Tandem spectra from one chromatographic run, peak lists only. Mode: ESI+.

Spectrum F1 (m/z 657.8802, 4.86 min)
M/Z,abundance
340.1497,999
318.1808,593
419.2266,549
205.0976,455
272.1606,372
476.2478,359
239.1034,354
341.1532,343
328.2209,248
215.1388,231
401.2157,231
483.2870,230
420.2308,210
319.1837,201
344.1805,192
261.1203,182
363.1630,180
532.5931,160
639.3122,159
492.2400,150
584.3131,149
640.3170,149
374.2070,143
182.0818,140
197.1292,140
322.1400,137
345.1539,136
391.2328,133

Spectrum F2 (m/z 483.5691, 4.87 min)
M/Z,abundance
215.1391,999
308.1961,280
409.2431,252
211.1450,212
391.2318,190
312.1909,188
230.1131,130
216.1410,122
426.2684,113
183.1500,108
316.1862,98
195.1121,91
412.2562,91
212.1028,85
294.1787,85
422.2420,76
199.1077,74
365.2143,72
229.1562,65
427.2703,64
440.2494,61
167.0809,60
212.1438,60
309.1992,60
421.2793,55
418.2416,53
408.2589,51
298.1776,50

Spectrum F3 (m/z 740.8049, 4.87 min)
M/Z,abundance
602.3016,999
602.8046,684
249.1605,344
603.3070,251
503.2520,184
593.2964,170
277.1567,132
199.1089,115
250.1625,114
503.7533,110
682.3461,104
520.2650,102
439.1810,91
580.7946,77
215.1396,72
277.1179,70
597.9756,69
504.2578,68
278.1566,67
244.1272,66
603.8073,65
230.1160,65
628.3541,65
471.2438,60
171.1137,55
512.3003,55
690.3576,55
356.2193,53

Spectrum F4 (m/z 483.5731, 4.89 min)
M/Z,abundance
215.1392,999
211.1440,306
391.2343,209
409.2425,207
308.1959,205
183.1493,195
440.2489,180
216.1433,149
312.1929,116
294.1815,115
426.2684,112
365.2175,89
421.2791,85
309.1992,79
230.1126,76
195.1145,73
422.2397,72
329.2145,72
392.2348,68
313.1501,67
212.1480,65
427.2729,64
296.6761,62
409.2078,62
417.7401,62
316.1850,60
345.7034,59
213.0857,56

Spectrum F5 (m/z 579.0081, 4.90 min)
M/Z,abundance
203.1207,999
430.2509,761
430.7556,582
231.1172,533
318.1119,482
229.1174,468
233.0950,462
544.3073,438
360.1581,387
243.0805,384
533.3010,383
261.0885,374
389.1843,366
434.2337,358
487.7632,294
371.1752,277
288.1380,249
544.8079,246
189.0700,229
204.1245,198
270.1821,198
300.1007,198
534.3059,196
185.0921,194
417.1776,194
516.2498,189
244.1271,182
241.1295,164

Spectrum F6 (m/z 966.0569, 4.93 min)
M/Z,abundance
751.4329,999
852.4807,516
650.3849,370
638.3493,344
752.4374,333
853.4841,299
733.4238,269
211.1441,220
421.2810,205
723.4373,185
308.1971,176
734.4214,165
215.1391,159
537.3052,155
947.5555,153
651.3870,150
753.4405,147
948.5544,137
522.3267,133
639.3495,133
632.3725,132
409.2458,128
755.4314,126
440.2479,116
316.1866,103
949.5487,102
538.3032,96
212.1479,94

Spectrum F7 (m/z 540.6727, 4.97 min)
M/Z,abundance
215.1393,999
200.1394,587
457.7682,286
537.3019,265
409.2449,252
308.1982,184
316.1850,174
228.1339,128
391.2314,127
312.1900,126
216.1417,122
458.2687,120
294.1810,114
211.1443,98
426.2681,95
195.1142,86
527.2797,76
514.3095,75
309.2003,69
417.7384,67
440.2490,66
538.3019,64
410.2439,63
422.2395,57
201.1415,56
519.2917,56
325.1869,55
230.1155,52

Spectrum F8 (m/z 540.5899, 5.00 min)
M/Z,abundance
215.1391,999
200.1401,561
308.1964,238
409.2419,215
537.3024,181
391.2337,139
457.7682,125
228.1349,124
211.1439,123
316.1853,111
312.1913,110
458.2672,110
294.1810,104
440.2495,93
201.1422,87
538.3026,80
410.2446,79
288.1659,78
195.1146,74
520.2811,71
422.2388,70
199.1072,66
417.7393,66
229.1553,66
519.2916,65
426.2693,64
329.2174,61
230.1136,59

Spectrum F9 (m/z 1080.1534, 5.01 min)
M/Z,abundance
852.4809,999
853.4813,478
865.4744,372
638.3506,273
866.4783,214
764.4279,187
854.4858,183
639.3506,93
620.3354,82
1062.5983,77
308.1980,75
537.3005,72
834.4789,63
847.4605,60
636.3708,59
1063.5908,55
409.2457,53
855.4992,52
391.2301,50
325.1862,48
965.5695,47
228.1328,47
309.1999,45
765.4313,45
535.3223,43
1061.6061,42
835.4526,41
594.7275,41

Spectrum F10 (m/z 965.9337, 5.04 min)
M/Z,abundance
751.4316,999
852.4821,935
650.3834,577
752.4343,532
853.4825,400
308.1964,283
211.1468,221
651.3887,214
638.3447,212
632.3760,203
733.4211,203
522.3272,201
755.4285,195
359.1511,183
620.3383,170
753.4398,166
542.3000,152
947.5599,152
948.5430,152
440.2476,146
331.1600,141
541.2948,139
639.3486,137
734.4240,132
325.1801,130
723.4316,130
183.1488,126
756.4413,126

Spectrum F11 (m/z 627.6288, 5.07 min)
M/Z,abundance
383.2277,999
229.1546,376
286.1754,267
384.2303,205
245.1286,160
217.1336,127
530.2952,112
540.3063,97
365.2173,74
337.2212,69
540.8047,68
399.2020,63
483.2855,54
287.1782,49
484.2923,48
596.3153,44
512.2845,44
609.3391,44
531.3008,43
545.3023,42

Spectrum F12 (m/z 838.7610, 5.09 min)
M/Z,abundance
594.3228,999
365.2174,561
337.2227,354
595.3258,327
609.3367,241
230.1135,179
245.1276,125
581.3427,108
577.2953,108
366.2206,107
252.1349,103
440.2479,97
338.2240,94
741.3918,90
610.3397,79
742.3964,76
821.4126,72
596.3281,65
512.2889,50
582.3474,48
611.3463,47
822.4200,45
484.2906,42
217.1317,41

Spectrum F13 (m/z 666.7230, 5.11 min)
M/Z,abundance
227.1026,999
217.1337,659
226.1552,544
259.0749,434
475.1995,302
326.1708,259
585.3380,232
389.2170,228
356.1259,211
470.2742,182
503.1949,177
245.1288,162
479.7557,153
244.1291,151
441.2336,131
480.2521,130
489.2337,122
633.3376,118
245.1137,113
446.2057,109
195.0754,107
328.1317,107
197.1303,97
227.1592,95
228.1055,92
371.2067,92
361.2232,90
401.2342,90

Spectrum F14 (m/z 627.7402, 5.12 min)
M/Z,abundance
383.2282,999
229.1547,337
286.1759,213
384.2311,206
245.1288,184
530.2933,119
217.1336,95
365.2162,88
230.1586,66
399.2018,65
337.2227,65
385.2327,42

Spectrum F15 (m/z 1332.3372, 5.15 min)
M/Z,abundance
891.4050,999
1267.6335,569
892.4036,504
1268.6409,473
1217.5724,452
1216.5731,446
829.4422,388
479.7554,359
893.4113,340
1087.5269,303
226.1544,289
714.3762,287
503.1942,241
1218.5787,235
1073.5675,218
830.4486,213
728.3401,181
958.5064,174
873.3948,172
1089.5222,170
470.2784,166
729.3395,166
894.4073,161
577.2928,151
227.1034,148
1152.5801,148
827.4081,146
528.2880,142

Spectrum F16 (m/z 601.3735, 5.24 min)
M/Z,abundance
530.7916,999
531.2930,516
587.3335,451
587.8336,337
531.7929,218
573.3367,213
449.2132,191
423.7458,174
474.2494,150
588.3339,147
235.1189,135
473.2773,122
409.7469,116
541.3289,113
424.2485,108
243.1333,108
439.2320,108
573.8358,105
314.1705,100
474.7476,97
240.1333,96
532.2935,92
376.1891,87
442.2652,87
352.1588,85
574.3326,85
255.1466,84
410.2459,84

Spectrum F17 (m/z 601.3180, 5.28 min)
M/Z,abundance
530.7908,999
531.2928,718
587.3315,405
587.8356,384
423.7462,251
556.6594,231
573.3348,210
582.0097,191
449.2123,190
376.1915,180
554.6208,175
556.9969,157
474.7531,147
557.3294,139
531.7940,133
573.8377,127
473.2817,126
201.1216,125
588.3361,122
474.2517,121
233.1281,120
240.1334,120
581.6703,112
233.1632,109
541.3322,109
562.2972,108
409.7485,107
508.2726,106

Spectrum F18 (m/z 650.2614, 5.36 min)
M/Z,abundance
501.2571,999
227.1758,524
501.7587,503
345.2253,484
536.7738,433
537.2767,309
326.2066,231
199.1817,226
229.1552,225
460.2493,221
282.1821,188
211.1450,182
502.2585,181
298.2118,153
537.7791,135
247.1455,133
589.2926,133
310.1771,117
219.1515,112
183.1496,107
542.3317,105
346.2256,102
560.2383,83
279.1437,80
461.2781,78
296.2009,77
572.2640,75
200.1825,74

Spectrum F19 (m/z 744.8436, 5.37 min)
M/Z,abundance
358.2111,999
629.3259,993
245.1283,585
457.2780,458
217.1340,405
597.3237,387
429.2841,383
630.3290,377
482.2582,329
501.2582,280
387.1875,254
211.1437,237
359.2149,213
458.2787,207
501.7537,201
736.3794,196
302.1472,188
310.2125,180
514.3003,180
229.1564,176
631.3301,170
647.3377,166
388.1842,147
500.2646,145
513.2770,143
386.1757,139
545.3035,135
204.0963,133

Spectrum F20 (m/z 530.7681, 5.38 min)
M/Z,abundance
229.1549,999
230.1577,135
302.1491,108
284.1383,94
376.2234,67
155.0823,60
274.1549,56
399.2022,44

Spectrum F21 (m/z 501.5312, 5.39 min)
M/Z,abundance
230.1135,999
337.2219,364
261.1242,282
365.2175,207
213.0869,195
183.1493,191
252.1331,150
233.1295,141
399.2022,134
409.1954,107
484.2903,101
302.1501,98
408.1905,95
231.1156,88
301.1917,83
217.1346,80
415.1936,80
240.1717,78
390.1781,78
245.1291,73
366.2205,71
269.1612,70
318.1446,63
387.2007,59
234.1337,57
244.1312,54
329.1885,54
476.2523,50

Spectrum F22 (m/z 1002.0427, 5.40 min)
M/Z,abundance
594.3229,999
772.3996,356
595.3239,289
365.2174,276
744.4061,251
741.3911,219
773.4022,175
337.2231,173
230.1129,157
261.1228,123
562.2651,111
984.4830,107
985.4839,106
745.4052,102
440.2484,96
512.2869,95
838.4496,91
233.1289,76
742.3896,72
577.2976,67
609.3377,67
408.1909,59
505.2429,52
528.2802,50
839.4434,47
869.4615,46
530.2917,45
578.3015,43

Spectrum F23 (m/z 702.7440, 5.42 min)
M/Z,abundance
664.3285,999
239.1020,708
296.1239,504
397.1701,501
228.1343,409
182.0809,394
329.1809,350
665.3307,348
412.1978,333
468.2100,281
216.0986,256
554.2897,251
268.1652,246
384.2040,244
226.1178,232
369.2120,229
287.1354,215
536.3265,186
536.2824,177
501.2581,172
419.2175,163
505.2702,162
450.1966,160
509.2486,149
483.2573,146
555.2939,141
608.3164,139
269.1692,130

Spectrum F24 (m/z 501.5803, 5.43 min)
M/Z,abundance
230.1134,999
261.1226,383
337.2218,330
252.1335,303
365.2168,219
183.1502,211
213.0874,192
231.1182,189
408.1897,180
211.1415,160
245.1272,150
240.1697,145
233.1273,140
399.2010,118
269.1587,103
339.2389,103
415.1963,95
477.2567,91
226.1547,88
329.1822,88
485.2976,86
301.1901,78
251.1015,75
454.2651,75
453.2837,72
370.2085,70
302.1502,69
398.1761,69

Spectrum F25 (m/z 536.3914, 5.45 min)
M/Z,abundance
229.1543,999
513.3125,458
199.1084,380
211.1443,372
199.1805,287
460.9377,264
312.1939,214
461.2736,212
258.1090,204
534.8086,202
441.2327,196
215.1398,192
183.1488,190
328.2225,189
294.1809,172
187.1439,164
310.2106,162
181.0974,155
461.7773,155
414.2411,153
227.1758,150
442.2747,147
514.3154,147
505.2725,146
429.9110,133
442.2358,130
197.1292,129
171.1116,119

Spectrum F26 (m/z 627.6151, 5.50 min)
M/Z,abundance
383.2287,999
229.1552,413
286.1757,302
384.2302,251
217.1354,168
245.1287,151
215.1387,135
530.2950,110
243.1339,95
358.1558,89
185.1681,87
365.2151,82
508.2735,80
462.2609,79
531.3004,78
244.1317,74
270.1453,73
399.2005,72
228.1360,70
211.1437,69
230.1595,67
246.1325,63
461.7658,63
281.1669,62
400.1983,60
294.1771,58
478.2661,57
271.1461,56

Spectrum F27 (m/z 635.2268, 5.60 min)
M/Z,abundance
228.1343,999
283.1761,679
205.0977,522
495.3264,474
188.0704,350
396.2603,274
257.1289,272
229.1359,243
211.1441,215
304.1658,214
341.2168,188
578.3513,187
200.1385,185
570.2880,173
625.3292,171
496.3301,165
599.3566,165
576.8181,156
398.2015,149
284.1790,134
343.1627,129
229.1542,127
263.1396,127
457.2047,127
620.8683,122
626.3394,117
183.1161,113
211.1076,113

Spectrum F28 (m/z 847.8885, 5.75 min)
M/Z,abundance
745.3797,999
419.2289,566
272.1613,520
838.9022,515
318.1811,463
401.2192,460
746.3879,447
838.4095,443
205.0964,440
322.1393,435
476.2487,431
688.8241,392
639.3139,388
630.3539,361
839.4044,354
275.1359,352
368.1598,338
420.2298,314
464.2107,301
787.3881,285
689.3298,270
507.2578,262
573.3318,259
611.3174,255
258.1077,251
319.1819,243
356.1941,240
227.1754,237

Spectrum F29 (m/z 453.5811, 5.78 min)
M/Z,abundance
227.1785,999
228.1796,246
199.1814,147

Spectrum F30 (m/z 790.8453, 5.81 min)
M/Z,abundance
383.2287,999
227.1767,583
229.1556,295
261.1235,216
384.2315,208
530.2963,192
286.1764,185
562.2657,86
531.2979,82
408.1902,82
233.1285,79
627.3455,77
505.2430,68
228.1790,64
230.1589,57
337.2224,51
245.1294,49
390.1797,46
270.1443,46
385.2341,44

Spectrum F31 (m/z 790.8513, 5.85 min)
M/Z,abundance
383.2279,999
229.1546,398
261.1237,231
530.2945,189
286.1759,188
384.2315,166
627.3500,151
408.1908,122
471.2876,104
505.2419,99
233.1293,94
562.2635,93
245.1277,81
531.2975,63
471.7875,62
390.1802,48
409.1945,43
563.2692,41

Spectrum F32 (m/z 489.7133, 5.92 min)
M/Z,abundance
217.1367,999
245.1306,472
211.1436,277
245.1856,274
376.2216,182
218.1393,158
183.1494,127
279.1702,122
246.1351,101
359.2164,90
358.2152,83
172.1163,74
342.2387,67
219.1314,61
199.1812,56
233.1656,55
227.1767,51
229.1544,49
219.1436,42
377.2242,42

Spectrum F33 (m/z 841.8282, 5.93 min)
M/Z,abundance
442.2643,999
443.2668,267
254.1491,162
653.3356,135
372.2032,121
625.3419,112
654.3395,99
311.1715,99
554.2665,81
400.1986,78
628.3478,48
766.0781,45
497.2483,43
626.3450,42

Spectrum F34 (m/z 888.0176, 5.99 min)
M/Z,abundance
480.2802,999
365.2171,621
772.3995,331
337.2218,288
481.2832,284
744.4022,192
366.2211,170
627.3490,129
773.4047,127
326.2068,117
383.2285,117
745.4141,114
512.2811,113
724.3992,112
408.1889,108
505.2422,107
693.3632,107
409.1978,88
484.2895,88
261.1245,86
628.3512,82
482.2899,80
562.2627,72
233.1272,72
629.3545,72
471.1895,70
885.4532,69
885.8926,68

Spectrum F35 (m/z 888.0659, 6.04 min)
M/Z,abundance
480.2810,999
365.2186,736
772.4025,527
337.2237,423
627.3505,360
366.2178,303
481.2809,283
252.1348,211
562.2656,193
326.2108,164
886.4866,164
744.4056,162
482.2806,153
773.4033,149
855.7800,149
338.2271,145
628.3495,145
787.4069,144
244.1316,134
512.2862,133
408.1894,131
268.1658,125
724.4042,125
728.4009,125
505.2437,122
885.9767,120
487.2463,118
344.1673,116

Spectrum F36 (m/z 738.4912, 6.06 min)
M/Z,abundance
691.8644,999
692.3655,762
692.1147,472
213.1237,296
692.6177,267
692.8600,193
405.1726,188
561.2609,130
243.1102,122
733.1274,121
693.3567,109
733.6320,103
604.3050,96
564.6776,94
465.2139,88
679.4023,88
467.2668,87
562.8320,86
693.1149,82
681.3448,82
591.3478,81
635.3685,79
543.2469,78
612.3147,78
650.3201,78
458.2651,76
467.1396,76
715.3575,75

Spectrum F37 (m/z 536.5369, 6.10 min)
M/Z,abundance
326.2075,999
229.1548,574
327.2103,149
230.1581,148

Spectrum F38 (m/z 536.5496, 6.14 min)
M/Z,abundance
326.2066,999
229.1549,756
327.2092,207
230.1581,95
498.9668,80
498.3019,77
308.1588,54
195.1128,49
288.1365,47
183.1126,47
499.3041,44

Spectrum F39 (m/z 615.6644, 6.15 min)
M/Z,abundance
458.7645,999
199.1807,539
573.3343,469
227.1749,464
502.2810,432
459.2679,409
314.2080,263
332.1602,247
502.7815,180
245.1291,172
574.3369,166
217.1338,152
459.7676,133
302.1472,119
326.2133,103
314.1483,99
228.1805,94
418.2407,93
296.1708,91
211.1449,82
289.1289,81
333.1653,78
460.2650,75
373.4062,74
392.7460,74
436.2603,73
349.1877,70
410.2389,70

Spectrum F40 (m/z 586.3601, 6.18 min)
M/Z,abundance
360.1938,999
229.1001,348
263.1422,251
361.1962,231
201.1051,206
211.1449,150
473.2735,125
227.1749,100
328.2190,97
266.1185,87
362.1918,80
202.1072,76
230.1086,70
199.1809,65
472.3068,65
342.2376,63
195.1133,60
229.1541,59
203.1062,56
326.2095,56
324.2272,55
187.1071,55
183.1467,54
379.2007,53
233.1677,48
358.2114,46
324.1851,45

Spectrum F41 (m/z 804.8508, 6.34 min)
M/Z,abundance
611.3171,999
639.3116,809
476.2495,805
419.2286,799
487.2166,765
322.1398,739
205.0979,613
329.1499,546
401.2166,461
436.2213,428
318.1804,423
363.1626,361
345.1546,295
448.2543,292
386.1696,285
492.2437,276
621.2999,276
272.1608,273
640.3135,272
600.2998,269
612.3192,252
526.2280,249
786.3814,239
458.2377,229
477.2514,206
215.1384,203
254.1513,200
420.2284,189

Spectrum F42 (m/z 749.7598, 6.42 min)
M/Z,abundance
487.2899,999
324.2269,770
426.2011,654
263.1389,511
211.1442,486
374.2063,438
403.2683,342
459.2953,340
284.1972,332
375.2086,330
510.2323,287
528.2456,262
363.1676,259
736.4029,251
460.2954,247
488.2919,231
306.1471,229
264.1407,209
427.2029,175
571.3207,168
589.3307,168
453.2087,163
636.3397,163
227.1749,161
262.1172,157
324.1547,151
471.2215,146
249.1248,145

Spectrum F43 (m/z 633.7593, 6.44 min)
M/Z,abundance
242.1503,999
355.2336,771
327.2393,567
279.1698,181
468.3174,174
440.3228,153
356.2358,124
328.2425,103
227.1756,103
243.1543,93
171.1133,88
310.2130,86
199.1808,86
284.1973,61
423.2956,57
469.3232,52
441.3250,52
623.3452,50
214.1555,49
298.2113,48
280.1723,41

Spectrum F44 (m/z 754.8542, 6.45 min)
M/Z,abundance
363.1646,999
510.2326,993
284.1965,909
306.1441,866
528.2440,789
227.1743,702
736.3996,626
416.1917,603
403.2703,595
267.1333,593
199.1806,456
453.2111,445
345.1562,409
471.2222,409
589.3326,404
285.1976,393
324.1538,349
375.1995,346
571.3224,323
737.4069,296
335.1690,281
431.2657,281
404.2733,277
205.0965,266
262.1204,258
529.2490,251
511.2354,242
492.2222,240

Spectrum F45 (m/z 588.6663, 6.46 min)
M/Z,abundance
362.2072,999
245.1275,435
217.1344,351
265.1547,279
363.2082,187
211.1427,87
246.1325,87
266.1576,67
229.1554,61
218.1360,60
199.1816,56
344.1966,55
475.2857,53
263.1383,47
227.1759,46

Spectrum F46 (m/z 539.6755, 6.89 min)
M/Z,abundance
313.1546,999
227.1750,627
199.1804,551
261.1595,239
233.1653,233
314.1577,199
228.1784,106
374.2438,85
166.0866,72
267.1483,56
200.1839,53
234.1681,53
329.2203,45
426.2380,44

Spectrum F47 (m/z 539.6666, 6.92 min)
M/Z,abundance
313.1544,999
227.1755,682
199.1806,389
233.1644,168
314.1577,163
261.1600,136
200.1844,84
374.2436,73
228.1781,71
166.0869,63
234.1717,51
267.1493,48
383.2876,45
426.2393,43
469.2300,42

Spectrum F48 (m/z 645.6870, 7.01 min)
M/Z,abundance
272.1759,999
300.1710,713
215.1389,206
273.1791,198
413.2542,161
233.1496,148
346.2333,146
301.1734,124
328.2226,111
255.1494,83
514.3011,73
187.1445,53
283.1435,49
414.2571,47
227.1540,42

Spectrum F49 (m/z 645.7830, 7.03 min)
M/Z,abundance
272.1757,999
300.1703,732
273.1788,196
233.1495,182
413.2540,165
215.1390,162
301.1738,147
255.1493,108
328.2227,95
346.2331,90
187.1439,73
514.2995,60
283.1451,51
227.1534,44
627.3863,44

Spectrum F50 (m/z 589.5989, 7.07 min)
M/Z,abundance
326.2071,999
236.1398,539
264.1341,240
229.1553,216
327.2106,204
219.1138,159
237.1426,58
220.1173,47
230.1584,42

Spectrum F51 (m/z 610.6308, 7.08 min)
M/Z,abundance
298.2123,999
313.1544,759
233.1646,673
185.1293,567
261.1597,391
314.1573,263
157.1338,227
445.2764,220
426.2368,158
299.2140,152
417.2815,89
326.2066,77
461.2747,72
234.1686,72
186.1320,66
227.1737,65
400.2553,63
209.1646,61
212.1012,60
217.1355,60
236.1391,60
262.1633,59
267.1519,56
204.0986,54
254.1932,54
566.2996,53
374.2446,52

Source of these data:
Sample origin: Sorangium cellulosum
Acquired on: maXis 4G
Preparation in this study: Culture extracts (pools of three biological replicates) and medium blank extracts; LC-MS on maXis 4G qTOF, auto-MS2 versus SPL-MS2 acquisition.
Medium: P medium
Strain: So ceGT47
Method: auto-MS2
Extract: culture extract
Study: Sorangium cellulosum So ce38 and So ceGT47, various media, auto-MS2 and SPL-MS2
